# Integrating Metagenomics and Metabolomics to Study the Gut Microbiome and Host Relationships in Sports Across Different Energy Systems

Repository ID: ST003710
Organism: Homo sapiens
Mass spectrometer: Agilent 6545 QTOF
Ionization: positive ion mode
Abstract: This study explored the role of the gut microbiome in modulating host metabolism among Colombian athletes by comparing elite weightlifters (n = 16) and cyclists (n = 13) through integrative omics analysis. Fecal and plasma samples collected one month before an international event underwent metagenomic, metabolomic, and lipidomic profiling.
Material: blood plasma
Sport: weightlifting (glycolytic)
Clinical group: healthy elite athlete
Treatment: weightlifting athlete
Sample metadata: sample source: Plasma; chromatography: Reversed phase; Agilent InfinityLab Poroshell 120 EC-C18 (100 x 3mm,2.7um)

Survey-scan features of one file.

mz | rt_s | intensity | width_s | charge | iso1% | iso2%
287.222 | 811 | 2.6e3 | 4 | - | - | -
245.174 | 811 | 2.4e3 | 4 | - | - | -
572.369 | 811 | 2.2e3 | 5 | - | - | -
281.052 | 811 | 1.8e3 | 6 | - | - | -
203.127 | 811 | 1.5e3 | 6 | - | - | -
905.513 | 811 | 1.3e3 | 9 | - | - | -
502.397 | 811 | 1.1e3 | 17 | - | - | -
736.522 | 812 | 1.7e3 | 22 | 1 | 68 | -
468.421 | 812 | 1.4e3 | 6 | - | - | -
769.558 | 812 | 1.2e3 | 9 | - | - | -
131.086 | 812 | 1.1e3 | 13 | - | - | -
228.233 | 813 | 4.4e3 | 5 | - | - | -
282.280 | 813 | 3.3e3 | 5 | - | - | -
149.096 | 813 | 2.2e3 | 12 | - | - | -
788.663 | 813 | 1.9e3 | 7 | - | - | -
467.373 | 813 | 1.8e3 | 6 | - | - | -
81.070 | 813 | 1.4e3 | 9 | - | - | -
593.473 | 813 | 1.3e3 | 16 | - | - | -
884.520 | 813 | 1.3e3 | 12 | - | - | -
807.632 | 813 | 1.2e3 | 27 | - | - | -
112.100 | 813 | 1.1e3 | 13 | - | - | -
644.495 | 814 | 7.8e3 | 4 | 1 | 36 | -
223.170 | 814 | 4.4e3 | 4 | - | - | -
205.159 | 814 | 1.5e3 | 5 | - | - | -
163.148 | 814 | 1.4e3 | 18 | - | - | -
450.318 | 815 | 3.2e3 | 7 | - | - | -
466.360 | 815 | 2.7e3 | 7 | - | - | -
399.251 | 815 | 1.9e3 | 67 | - | - | -
55.055 | 815 | 1.8e3 | 21 | - | - | -
579.220 | 815 | 1.7e3 | 23 | - | - | -
87.936 | 815 | 1.7e3 | 49 | - | - | -
602.429 | 815 | 1.6e3 | 5 | - | - | -
147.081 | 815 | 1.5e3 | 5 | - | - | -
199.169 | 816 | 4.5e3 | 5 | - | - | -
383.205 | 816 | 2.6e3 | 15 | - | - | -
463.342 | 816 | 2.6e3 | 20 | - | - | -
692.494 | 816 | 2.0e3 | 13 | - | - | -
105.033 | 816 | 1.8e3 | 24 | - | - | -
744.552 | 816 | 1.4e3 | 7 | - | - | -
121.072 | 816 | 1.2e3 | 7 | - | - | -
344.317 | 817 | 2.7e3 | 4 | - | - | -
648.468 | 818 | 1.8e3 | 18 | - | - | -
824.571 | 818 | 1.5e3 | 7 | - | - | -
717.589 | 818 | 1.4e3 | 36 | - | - | -
719.537 | 818 | 1.2e3 | 27 | - | - | -
924.492 | 818 | 1.2e3 | 32 | - | - | -
574.266 | 819 | 2.4e3 | 17 | - | - | -
386.382 | 819 | 1.9e3 | 49 | - | - | -
122.053 | 819 | 1.6e3 | 10 | - | - | -
532.373 | 820 | 2.7e3 | 8 | - | - | -
604.442 | 820 | 2.4e3 | 10 | - | - | -
580.417 | 820 | 2.1e3 | 13 | 2 | 73 | -
475.379 | 820 | 1.9e3 | 4 | - | - | -
725.558 | 820 | 1.4e3 | 27 | - | - | -
495.389 | 821 | 2.2e3 | 5 | - | - | -
701.561 | 821 | 1.7e3 | 69 | - | - | -
271.320 | 821 | 1.6e3 | 59 | - | - | -
834.646 | 821 | 1.6e3 | 10 | - | - | -
150.026 | 821 | 1.5e3 | 29 | - | - | -
880.512 | 821 | 1.5e3 | 16 | - | - | -
814.567 | 821 | 1.2e3 | 10 | - | - | -
561.413 | 822 | 4.1e3 | 4 | - | - | -
195.122 | 822 | 1.9e3 | 41 | - | - | -
104.107 | 822 | 1.4e3 | 8 | - | - | -
781.604 | 822 | 1.4e3 | 7 | - | - | -
98.972 | 822 | 1.3e3 | 22 | - | - | -
860.531 | 822 | 1.3e3 | 6 | - | - | -
399.326 | 823 | 5.1e3 | 4 | - | - | -
425.216 | 823 | 4.5e3 | 5 | - | - | -
129.018 | 823 | 3.7e3 | 8 | - | - | -
139.002 | 823 | 3.1e3 | 7 | - | - | -
102.955 | 823 | 1.8e3 | 84 | - | - | -
560.417 | 823 | 1.4e3 | 29 | - | - | -
111.008 | 823 | 1.4e3 | 7 | - | - | -
473.362 | 823 | 1.4e3 | 11 | - | - | -
631.482 | 823 | 1.3e3 | 24 | - | - | -
249.185 | 823 | 1.3e3 | 9 | - | - | -
480.426 | 823 | 1.2e3 | 7 | - | - | -
376.319 | 824 | 6.4e3 | 7 | 1 | 34 | -
481.350 | 824 | 4.7e3 | 5 | - | - | -
451.364 | 824 | 3.8e3 | 6 | 1 | 30 | -
558.403 | 824 | 3.1e3 | 11 | 2 | 45 | -
185.081 | 824 | 2.8e3 | 6 | - | - | -
821.530 | 824 | 2.7e3 | 30 | - | - | -
479.334 | 824 | 1.9e3 | 22 | - | - | -
361.222 | 824 | 1.5e3 | 7 | - | - | -
448.350 | 824 | 1.3e3 | 8 | - | - | -
75.954 | 824 | 1.3e3 | 46 | - | - | -
535.398 | 824 | 1.2e3 | 12 | - | - | -
516.388 | 824 | 1.2e3 | 8 | - | - | -
325.180 | 825 | 8.0e3 | 5 | 1 | 17 | -
424.364 | 825 | 7.5e3 | 5 | 1 | 27 | -
407.338 | 825 | 7.0e3 | 7 | 1 | 29 | -
319.298 | 825 | 4.1e3 | 6 | - | - | -
479.371 | 825 | 3.3e3 | 4 | 1 | 48 | -
339.272 | 825 | 2.5e3 | 18 | - | - | -
230.248 | 825 | 1.5e3 | 5 | - | - | -
771.638 | 825 | 1.2e3 | 18 | - | - | -
380.316 | 825 | 1.1e3 | 5 | - | - | -
100.957 | 826 | 6.5e3 | 105 | - | - | -
536.391 | 826 | 3.7e3 | 7 | 2 | 52 | -
538.389 | 826 | 3.4e3 | 10 | 1 | 27 | -
568.457 | 826 | 3.0e3 | 5 | - | - | -
429.337 | 826 | 2.1e3 | 35 | - | - | -
297.242 | 826 | 1.9e3 | 19 | - | - | -
820.587 | 826 | 1.9e3 | 30 | - | - | -
628.376 | 826 | 1.3e3 | 24 | - | - | -
282.280 | 826 | 1.2e3 | 18 | - | - | -
177.127 | 826 | 1.2e3 | 12 | - | - | -
592.471 | 827 | 2.0e3 | 56 | - | - | -
114.091 | 827 | 1.9e3 | 54 | - | - | -
372.252 | 827 | 1.7e3 | 4 | - | - | -
816.641 | 827 | 1.7e3 | 28 | - | - | -
341.267 | 827 | 1.5e3 | 9 | - | - | -
205.122 | 827 | 1.4e3 | 6 | - | - | -
922.469 | 827 | 1.3e3 | 6 | - | - | -
125.000 | 827 | 1.3e3 | 15 | - | - | -
838.555 | 827 | 1.3e3 | 13 | - | - | -
71.086 | 827 | 1.2e3 | 19 | - | - | -
523.247 | 827 | 1.2e3 | 4 | - | - | -
386.233 | 828 | 4.7e3 | 4 | - | - | -
107.049 | 828 | 4.3e3 | 11 | - | - | -
514.377 | 828 | 2.5e3 | 7 | 2 | 64 | -
391.189 | 828 | 2.1e3 | 8 | - | - | -
445.331 | 828 | 2.1e3 | 10 | - | - | -
340.356 | 828 | 1.4e3 | 15 | - | - | -
775.606 | 828 | 1.3e3 | 17 | - | - | -
163.112 | 828 | 1.3e3 | 10 | - | - | -
599.504 | 828 | 1.1e3 | 36 | - | - | -
163.075 | 829 | 2.5e3 | 26 | - | - | -
431.353 | 829 | 1.9e3 | 10 | - | - | -
785.706 | 829 | 1.5e3 | 9 | - | - | -
825.560 | 829 | 1.4e3 | 21 | - | - | -
910.513 | 829 | 1.2e3 | 41 | - | - | -
449.363 | 830 | 2.9e3 | 9 | - | - | -
730.594 | 830 | 1.6e3 | 57 | - | - | -
158.154 | 830 | 1.4e3 | 21 | - | - | -
627.535 | 830 | 1.3e3 | 23 | - | - | -
923.497 | 830 | 1.2e3 | 14 | - | - | -
458.421 | 831 | 8.1e3 | 5 | - | - | -
492.364 | 831 | 2.3e3 | 6 | - | - | -
907.497 | 831 | 1.8e3 | 23 | - | - | -
896.453 | 831 | 1.8e3 | 19 | - | - | -
123.117 | 831 | 1.6e3 | 45 | - | - | -
864.516 | 831 | 1.5e3 | 16 | - | - | -
898.465 | 831 | 1.4e3 | 22 | - | - | -
864.488 | 831 | 1.3e3 | 25 | - | - | -
890.530 | 831 | 1.3e3 | 35 | - | - | -
823.539 | 831 | 1.3e3 | 47 | - | - | -
459.308 | 831 | 1.2e3 | 10 | - | - | -
507.366 | 832 | 7.3e3 | 10 | - | - | -
281.248 | 832 | 5.8e3 | 7 | 1 | 21 | -
620.495 | 832 | 4.0e3 | 25 | 1 | 44 | -
93.956 | 832 | 1.9e3 | 47 | - | - | -
299.259 | 832 | 1.9e3 | 24 | - | - | -
794.528 | 832 | 1.7e3 | 5 | - | - | -
74.938 | 832 | 1.7e3 | 16 | - | - | -
617.475 | 832 | 1.5e3 | 34 | - | - | -
317.269 | 832 | 1.4e3 | 9 | - | - | -
644.495 | 832 | 1.3e3 | 10 | - | - | -
132.102 | 832 | 1.2e3 | 20 | - | - | -
388.395 | 833 | 5.2e3 | 5 | - | - | -
456.406 | 833 | 4.4e3 | 4 | - | - | -
171.102 | 833 | 1.9e3 | 4 | - | - | -
253.253 | 833 | 1.3e3 | 29 | - | - | -
807.633 | 833 | 1.3e3 | 12 | - | - | -
799.605 | 833 | 1.1e3 | 12 | - | - | -
507.272 | 834 | 6.2e3 | 5 | - | - | -
133.101 | 834 | 5.4e3 | 7 | - | - | -
880.479 | 834 | 4.4e3 | 45 | - | - | -
485.321 | 834 | 2.9e3 | 6 | - | - | -
502.321 | 834 | 2.8e3 | 4 | - | - | -
824.558 | 834 | 2.4e3 | 30 | - | - | -
338.362 | 834 | 2.0e3 | 17 | - | - | -
189.112 | 834 | 1.9e3 | 5 | - | - | -
916.515 | 834 | 1.5e3 | 16 | - | - | -
141.114 | 834 | 1.2e3 | 19 | - | - | -
577.483 | 834 | 1.2e3 | 10 | - | - | -
887.512 | 834 | 1.1e3 | 14 | - | - | -
406.331 | 835 | 2.8e3 | 19 | - | - | -
679.509 | 835 | 1.9e3 | 26 | - | - | -
558.402 | 835 | 1.5e3 | 7 | - | - | -
788.555 | 835 | 1.5e3 | 32 | - | - | -
117.935 | 835 | 1.3e3 | 6 | - | - | -
614.485 | 835 | 1.3e3 | 14 | - | - | -
888.532 | 835 | 1.2e3 | 10 | - | - | -
824.574 | 835 | 1.1e3 | 6 | - | - | -
531.365 | 836 | 2.8e3 | 10 | - | - | -
521.421 | 836 | 2.4e3 | 6 | - | - | -
732.607 | 836 | 2.3e3 | 43 | - | - | -
920.453 | 836 | 2.0e3 | 37 | 1 | 72 | -
249.185 | 836 | 1.8e3 | 10 | - | - | -
750.501 | 836 | 1.7e3 | 9 | - | - | -
448.350 | 836 | 1.5e3 | 24 | - | - | -
105.034 | 836 | 1.4e3 | 12 | - | - | -
593.477 | 836 | 1.2e3 | 16 | - | - | -
122.054 | 836 | 1.2e3 | 13 | - | - | -
441.299 | 836 | 1.2e3 | 24 | - | - | -
116.972 | 837 | 3.5e3 | 66 | - | - | -
449.326 | 837 | 1.8e3 | 5 | - | - | -
536.404 | 837 | 1.7e3 | 5 | - | - | -
298.365 | 837 | 1.7e3 | 12 | - | - | -
62.929 | 837 | 1.5e3 | 15 | - | - | -
579.500 | 837 | 1.3e3 | 21 | - | - | -
821.584 | 837 | 1.3e3 | 6 | - | - | -
715.578 | 837 | 1.3e3 | 12 | - | - | -
847.545 | 837 | 1.1e3 | 7 | - | - | -
479.371 | 838 | 3.4e3 | 5 | 1 | 48 | -
881.484 | 838 | 2.8e3 | 45 | - | - | -
706.476 | 838 | 2.5e3 | 6 | - | - | -
886.506 | 838 | 2.0e3 | 47 | - | - | -
805.610 | 838 | 1.7e3 | 7 | - | - | -
820.555 | 838 | 1.6e3 | 8 | - | - | -
819.609 | 838 | 1.5e3 | 35 | - | - | -
828.552 | 838 | 1.2e3 | 35 | - | - | -
771.640 | 838 | 1.2e3 | 7 | - | - | -
835.661 | 838 | 1.2e3 | 24 | - | - | -
537.412 | 838 | 1.2e3 | 4 | - | - | -
904.479 | 839 | 5.9e3 | 45 | 1 | 59 | -
882.494 | 839 | 3.8e3 | 27 | 1 | 58 | -
491.374 | 839 | 1.9e3 | 5 | - | - | -
717.592 | 839 | 1.7e3 | 15 | - | - | -
858.497 | 839 | 1.6e3 | 22 | - | - | -
473.363 | 839 | 1.4e3 | 5 | - | - | -
776.523 | 839 | 1.4e3 | 7 | - | - | -
856.584 | 839 | 1.3e3 | 33 | - | - | -
230.249 | 839 | 1.3e3 | 6 | - | - | -
524.453 | 839 | 1.1e3 | 5 | - | - | -
820.527 | 840 | 5.0e3 | 53 | - | - | -
725.554 | 840 | 1.9e3 | 15 | - | - | -
909.511 | 840 | 1.7e3 | 46 | - | - | -
931.496 | 840 | 1.5e3 | 28 | 1 | 94 | -
922.460 | 840 | 1.4e3 | 13 | - | - | -
338.377 | 840 | 1.4e3 | 49 | - | - | -
890.515 | 840 | 1.3e3 | 7 | - | - | -
478.352 | 840 | 1.2e3 | 26 | - | - | -
407.337 | 840 | 1.2e3 | 9 | - | - | -
509.382 | 841 | 3.6e3 | 5 | - | - | -
450.319 | 841 | 3.5e3 | 4 | - | - | -
428.337 | 841 | 3.4e3 | 4 | - | - | -
501.395 | 841 | 1.8e3 | 5 | - | - | -
298.380 | 841 | 1.2e3 | 39 | - | - | -
778.575 | 841 | 1.1e3 | 8 | - | - | -
386.400 | 842 | 2.7e3 | 4 | - | - | -
251.128 | 843 | 4.8e3 | 4 | - | - | -
103.039 | 843 | 4.6e3 | 4 | - | - | -
217.159 | 843 | 4.1e3 | 4 | - | - | -
69.070 | 843 | 3.8e3 | 7 | - | - | -
91.055 | 843 | 3.2e3 | 4 | - | - | -
147.092 | 843 | 2.5e3 | 5 | - | - | -
662.449 | 843 | 2.3e3 | 7 | - | - | -
584.491 | 843 | 2.1e3 | 7 | - | - | -
83.049 | 843 | 1.9e3 | 5 | - | - | -
118.122 | 843 | 1.9e3 | 8 | - | - | -
346.009 | 843 | 1.3e3 | 26 | - | - | -
169.086 | 844 | 8.5e3 | 4 | - | - | -
109.065 | 844 | 8.2e3 | 4 | - | - | -
587.216 | 844 | 6.8e3 | 4 | - | - | -
87.081 | 844 | 6.7e3 | 4 | - | - | -
77.039 | 844 | 6.1e3 | 6 | - | - | -
117.070 | 844 | 6.0e3 | 4 | - | - | -
107.086 | 844 | 6.0e3 | 6 | - | - | -
117.055 | 844 | 5.6e3 | 4 | - | - | -
81.070 | 844 | 5.2e3 | 5 | - | - | -
57.070 | 844 | 5.2e3 | 6 | - | - | -
85.029 | 844 | 4.9e3 | 4 | - | - | -
99.045 | 844 | 4.7e3 | 4 | - | - | -
99.081 | 844 | 4.4e3 | 5 | - | - | -
123.081 | 844 | 4.4e3 | 4 | - | - | -
333.170 | 844 | 4.2e3 | 4 | - | - | -
135.081 | 844 | 4.2e3 | 6 | - | - | -
247.133 | 844 | 4.0e3 | 4 | - | - | -
57.034 | 844 | 4.0e3 | 4 | - | - | -
95.086 | 844 | 3.8e3 | 6 | - | - | -
221.118 | 844 | 3.8e3 | 4 | - | - | -
83.086 | 844 | 3.8e3 | 4 | - | - | -
69.034 | 844 | 3.6e3 | 4 | - | - | -
544.364 | 844 | 3.6e3 | 5 | 1 | 49 | -
141.091 | 844 | 3.5e3 | 4 | - | - | -
187.097 | 844 | 3.5e3 | 4 | - | - | -
102.092 | 844 | 3.4e3 | 7 | - | - | -
134.127 | 844 | 3.3e3 | 4 | - | - | -
187.112 | 844 | 3.1e3 | 4 | - | - | -
115.076 | 844 | 3.0e3 | 5 | - | - | -
143.107 | 844 | 3.0e3 | 4 | - | - | -
625.397 | 844 | 2.9e3 | 4 | - | - | -
93.070 | 844 | 2.9e3 | 5 | - | - | -
117.091 | 844 | 2.7e3 | 12 | - | - | -
97.065 | 844 | 2.6e3 | 6 | - | - | -
79.054 | 844 | 2.4e3 | 5 | - | - | -
129.055 | 844 | 2.3e3 | 4 | - | - | -
150.112 | 844 | 2.1e3 | 6 | - | - | -
141.114 | 844 | 2.0e3 | 14 | - | - | -
511.286 | 844 | 1.8e3 | 4 | - | - | -
97.029 | 844 | 1.8e3 | 4 | - | - | -
159.117 | 844 | 1.4e3 | 4 | - | - | -
304.319 | 844 | 1.2e3 | 10 | - | - | -
194.118 | 845 | 5.5e3 | 58 | - | - | -
543.344 | 845 | 2.5e3 | 4 | - | - | -
747.571 | 845 | 2.2e3 | 29 | - | - | -
67.055 | 845 | 1.9e3 | 5 | - | - | -
574.376 | 845 | 1.5e3 | 4 | - | - | -
73.029 | 845 | 1.5e3 | 4 | - | - | -
158.154 | 846 | 1.6e3 | 6 | - | - | -
207.175 | 846 | 1.2e3 | 7 | - | - | -
297.083 | 847 | 8.1e3 | 4 | - | - | -
281.052 | 847 | 8.0e3 | 5 | - | - | -
149.045 | 847 | 3.4e3 | 13 | - | - | -
618.421 | 847 | 2.4e3 | 9 | - | - | -
415.321 | 847 | 2.0e3 | 6 | - | - | -
410.348 | 847 | 1.5e3 | 6 | - | - | -
459.308 | 847 | 1.2e3 | 9 | - | - | -
449.363 | 848 | 5.1e3 | 6 | - | - | -
87.937 | 848 | 2.7e3 | 12 | - | - | -
283.263 | 848 | 1.7e3 | 45 | - | - | -
125.000 | 848 | 1.4e3 | 14 | - | - | -
865.519 | 848 | 1.2e3 | 8 | - | - | -
774.635 | 848 | 1.1e3 | 4 | - | - | -
489.356 | 849 | 7.2e3 | 5 | - | - | -
281.248 | 849 | 7.1e3 | 6 | 1 | 26 | -
702.538 | 849 | 3.9e3 | 9 | - | - | -
263.237 | 849 | 2.3e3 | 23 | - | - | -
524.453 | 849 | 1.4e3 | 8 | - | - | -
344.262 | 850 | 6.0e3 | 5 | - | - | -
574.397 | 850 | 2.2e3 | 11 | - | - | -
291.233 | 850 | 1.2e3 | 9 | - | - | -
715.575 | 850 | 1.2e3 | 6 | - | - | -
121.065 | 851 | 5.0e3 | 14 | - | - | -
717.556 | 851 | 2.4e3 | 35 | - | - | -
479.334 | 851 | 1.9e3 | 17 | - | - | -
129.018 | 851 | 1.5e3 | 24 | - | - | -
880.517 | 851 | 1.5e3 | 8 | - | - | -
764.556 | 851 | 1.5e3 | 9 | - | - | -
863.511 | 851 | 1.3e3 | 20 | - | - | -
71.086 | 851 | 1.3e3 | 5 | - | - | -
425.364 | 852 | 4.0e3 | 5 | - | - | -
658.511 | 852 | 3.8e3 | 10 | - | - | -
251.047 | 852 | 3.5e3 | 6 | - | - | -
225.062 | 852 | 2.6e3 | 8 | - | - | -
249.185 | 852 | 1.8e3 | 6 | - | - | -
878.480 | 852 | 1.2e3 | 23 | - | - | -
281.052 | 853 | 8.5e3 | 5 | 1 | 30 | -
335.295 | 853 | 8.2e3 | 6 | 1 | 23 | -
465.357 | 853 | 7.5e3 | 6 | 1 | 28 | -
374.303 | 853 | 7.4e3 | 7 | 1 | 27 | -
371.102 | 853 | 6.8e3 | 10 | 1 | 34 | -
225.043 | 853 | 5.5e3 | 5 | - | - | -
772.615 | 853 | 4.6e3 | 34 | - | - | -
445.120 | 853 | 4.3e3 | 9 | - | - | -
224.064 | 853 | 3.9e3 | 4 | - | - | -
575.393 | 853 | 2.8e3 | 6 | - | - | -
521.422 | 853 | 2.7e3 | 5 | - | - | -
429.090 | 853 | 2.1e3 | 9 | - | - | -
393.321 | 853 | 1.6e3 | 22 | - | - | -
923.492 | 853 | 1.5e3 | 16 | - | - | -
133.123 | 853 | 1.3e3 | 5 | - | - | -
858.594 | 853 | 1.3e3 | 5 | - | - | -
536.165 | 853 | 1.1e3 | 13 | - | - | -
501.394 | 854 | 7.6e3 | 4 | 1 | 47 | -
614.484 | 854 | 5.8e3 | 10 | 1 | 35 | -
541.388 | 854 | 4.4e3 | 4 | - | - | -
352.340 | 854 | 3.2e3 | 19 | - | - | -
781.618 | 854 | 2.7e3 | 30 | - | - | -
519.404 | 854 | 2.7e3 | 5 | - | - | -
223.169 | 854 | 2.6e3 | 5 | - | - | -
352.357 | 854 | 2.3e3 | 17 | - | - | -
785.707 | 854 | 1.8e3 | 8 | - | - | -
75.953 | 854 | 1.2e3 | 16 | - | - | -
224.128 | 855 | 4.5e3 | 88 | - | - | -
205.123 | 855 | 1.9e3 | 4 | - | - | -
778.568 | 855 | 1.4e3 | 8 | - | - | -
897.457 | 855 | 1.3e3 | 16 | - | - | -
872.546 | 855 | 1.3e3 | 10 | - | - | -
177.128 | 855 | 1.2e3 | 7 | - | - | -
400.249 | 856 | 6.1e3 | 5 | - | - | -
531.367 | 856 | 4.2e3 | 11 | 1 | 35 | -
314.269 | 856 | 3.2e3 | 3 | - | - | -
309.204 | 856 | 1.9e3 | 36 | - | - | -
530.369 | 856 | 1.8e3 | 9 | - | - | -
433.368 | 856 | 1.7e3 | 13 | - | - | -
57.070 | 856 | 1.5e3 | 6 | - | - | -
864.510 | 856 | 1.2e3 | 13 | - | - | -
570.457 | 857 | 3.8e3 | 11 | - | - | -
132.102 | 857 | 1.8e3 | 19 | - | - | -
272.223 | 857 | 1.5e3 | 4 | - | - | -
509.382 | 858 | 4.7e3 | 5 | 1 | 37 | -
403.358 | 858 | 4.2e3 | 7 | - | - | -
479.371 | 858 | 3.3e3 | 4 | - | - | -
848.594 | 858 | 2.2e3 | 9 | 1 | 53 | -
235.206 | 858 | 1.8e3 | 7 | - | - | -
299.258 | 858 | 1.7e3 | 4 | - | - | -
800.549 | 858 | 1.6e3 | 10 | - | - | -
387.312 | 859 | 4.8e3 | 6 | - | - | -
326.306 | 859 | 4.8e3 | 6 | - | - | -
568.428 | 859 | 4.2e3 | 20 | - | - | -
313.275 | 859 | 2.5e3 | 7 | - | - | -
864.494 | 859 | 1.6e3 | 25 | - | - | -
515.372 | 859 | 1.6e3 | 18 | - | - | -
766.639 | 859 | 1.5e3 | 7 | - | - | -
74.938 | 859 | 1.4e3 | 18 | - | - | -
